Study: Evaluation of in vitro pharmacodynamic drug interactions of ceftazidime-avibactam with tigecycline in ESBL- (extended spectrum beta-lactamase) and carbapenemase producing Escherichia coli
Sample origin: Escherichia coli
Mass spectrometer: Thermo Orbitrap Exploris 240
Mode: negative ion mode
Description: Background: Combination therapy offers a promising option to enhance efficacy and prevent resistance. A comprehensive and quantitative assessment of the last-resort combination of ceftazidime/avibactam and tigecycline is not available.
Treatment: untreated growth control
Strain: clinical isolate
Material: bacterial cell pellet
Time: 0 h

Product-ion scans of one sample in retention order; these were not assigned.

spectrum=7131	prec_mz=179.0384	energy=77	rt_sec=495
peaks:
93.715 <80>
94.849 <90>
104.066 <100>

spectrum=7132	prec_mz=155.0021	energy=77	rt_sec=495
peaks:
40.314 <76>
58.727 <77>
63.838 <81>
101.711 <100>
148.414 <79>

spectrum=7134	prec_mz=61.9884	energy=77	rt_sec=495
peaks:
40.909 <1>
45.993 <7>
61.988 <100>

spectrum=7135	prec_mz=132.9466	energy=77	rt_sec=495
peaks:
51.050 <53>
52.048 <50>
59.014 <100>
64.003 <52>
88.088 <49>

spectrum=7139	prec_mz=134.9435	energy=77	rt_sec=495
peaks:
92.025 <100>
100.918 <57>

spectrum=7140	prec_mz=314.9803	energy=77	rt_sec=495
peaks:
52.501 <71>
59.014 <100>
59.945 <60>
71.451 <61>
78.494 <63>
94.812 <71>
128.223 <63>
139.389 <58>

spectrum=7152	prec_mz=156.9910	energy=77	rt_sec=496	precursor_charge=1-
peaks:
59.014 <100>

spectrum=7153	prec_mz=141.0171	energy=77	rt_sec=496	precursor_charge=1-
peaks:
59.014 <100>

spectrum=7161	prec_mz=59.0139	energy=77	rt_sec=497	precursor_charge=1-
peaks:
41.015 <17>
59.014 <100>

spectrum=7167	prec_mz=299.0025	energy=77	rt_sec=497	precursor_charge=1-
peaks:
56.002 <29>
59.014 <100>
102.914 <27>
201.026 <47>

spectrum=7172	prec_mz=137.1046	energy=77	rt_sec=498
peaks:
49.063 <4>
93.035 <5>
94.981 <5>
137.105 <100>

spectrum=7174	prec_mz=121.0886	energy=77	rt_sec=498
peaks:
59.894 <7>
75.063 <6>
121.089 <100>

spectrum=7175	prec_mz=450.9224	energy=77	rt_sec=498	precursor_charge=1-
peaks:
59.014 <100>
122.056 <33>
156.991 <52>
172.968 <28>
338.771 <31>
388.774 <31>

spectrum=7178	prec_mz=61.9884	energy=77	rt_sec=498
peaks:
45.993 <6>
61.988 <100>

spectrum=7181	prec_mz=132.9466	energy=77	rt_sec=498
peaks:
59.014 <100>
59.021 <63>

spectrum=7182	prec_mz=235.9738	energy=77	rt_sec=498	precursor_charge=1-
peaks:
59.014 <100>
61.789 <7>
84.131 <8>
163.743 <7>

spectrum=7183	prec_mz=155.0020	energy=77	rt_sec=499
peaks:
60.250 <90>
81.687 <100>
83.723 <94>

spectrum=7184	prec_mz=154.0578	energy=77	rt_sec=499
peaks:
41.061 <10>
42.203 <11>
47.999 <100>
72.293 <12>
112.543 <12>
114.505 <10>
125.497 <10>
139.895 <10>

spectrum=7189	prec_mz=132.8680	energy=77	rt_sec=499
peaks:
95.211 <5>
99.926 <6>
132.868 <100>

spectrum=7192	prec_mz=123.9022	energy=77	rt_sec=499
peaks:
51.897 <8>
81.400 <8>
118.839 <8>
123.902 <100>

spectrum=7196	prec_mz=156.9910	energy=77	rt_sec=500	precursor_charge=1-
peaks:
59.014 <100>

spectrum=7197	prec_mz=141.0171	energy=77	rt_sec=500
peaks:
59.014 <100>

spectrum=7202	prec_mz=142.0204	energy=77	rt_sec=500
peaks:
48.099 <13>
59.014 <100>
59.607 <18>
60.017 <84>

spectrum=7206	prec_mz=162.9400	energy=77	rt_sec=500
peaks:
47.678 <13>
61.988 <100>
77.680 <12>
92.546 <12>
97.607 <13>
107.739 <13>
130.313 <13>

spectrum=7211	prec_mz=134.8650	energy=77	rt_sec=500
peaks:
53.364 <4>
92.026 <6>
93.220 <4>
106.429 <4>
134.866 <100>

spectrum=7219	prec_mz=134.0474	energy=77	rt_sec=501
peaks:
107.037 <14>
134.047 <100>

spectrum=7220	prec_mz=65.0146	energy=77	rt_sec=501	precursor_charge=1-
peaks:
49.974 <9>
65.015 <100>

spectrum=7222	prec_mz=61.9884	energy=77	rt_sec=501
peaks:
45.994 <7>
61.988 <100>

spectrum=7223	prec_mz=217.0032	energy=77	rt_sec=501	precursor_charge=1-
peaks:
59.014 <100>
113.443 <2>
124.547 <2>
144.655 <2>
159.725 <2>
174.993 <32>
217.003 <8>

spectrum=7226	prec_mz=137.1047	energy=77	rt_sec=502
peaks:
41.912 <6>
112.900 <5>
137.105 <100>

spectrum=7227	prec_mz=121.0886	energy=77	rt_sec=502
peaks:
42.660 <7>
60.553 <7>
79.162 <7>
97.958 <7>
110.421 <7>
121.089 <100>

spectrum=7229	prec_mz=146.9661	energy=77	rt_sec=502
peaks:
41.451 <5>
58.348 <6>
61.988 <100>
85.004 <6>
91.619 <6>
122.896 <6>

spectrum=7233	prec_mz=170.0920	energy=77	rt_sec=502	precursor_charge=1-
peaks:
57.362 <15>
72.009 <41>
81.340 <16>
81.630 <16>
84.267 <15>
91.621 <17>
153.066 <100>
164.394 <17>
170.092 <39>

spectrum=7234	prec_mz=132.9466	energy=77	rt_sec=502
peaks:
43.926 <94>
59.014 <100>

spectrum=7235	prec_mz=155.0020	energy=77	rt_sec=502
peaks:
44.655 <94>
66.578 <93>
79.824 <100>
99.997 <98>

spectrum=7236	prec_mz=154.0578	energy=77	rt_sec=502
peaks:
47.999 <100>
53.891 <11>
60.416 <9>
112.230 <11>
125.388 <11>
133.616 <11>

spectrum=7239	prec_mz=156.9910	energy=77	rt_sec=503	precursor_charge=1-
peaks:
59.014 <100>

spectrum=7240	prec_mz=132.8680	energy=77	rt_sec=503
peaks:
59.014 <5>
116.934 <4>
132.868 <100>

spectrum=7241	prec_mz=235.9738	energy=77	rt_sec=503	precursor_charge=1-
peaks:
59.014 <100>
66.698 <7>
70.061 <7>
72.739 <8>
167.589 <8>
170.844 <8>

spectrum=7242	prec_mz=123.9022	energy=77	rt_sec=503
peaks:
44.393 <7>
49.400 <7>
95.223 <8>
123.902 <100>
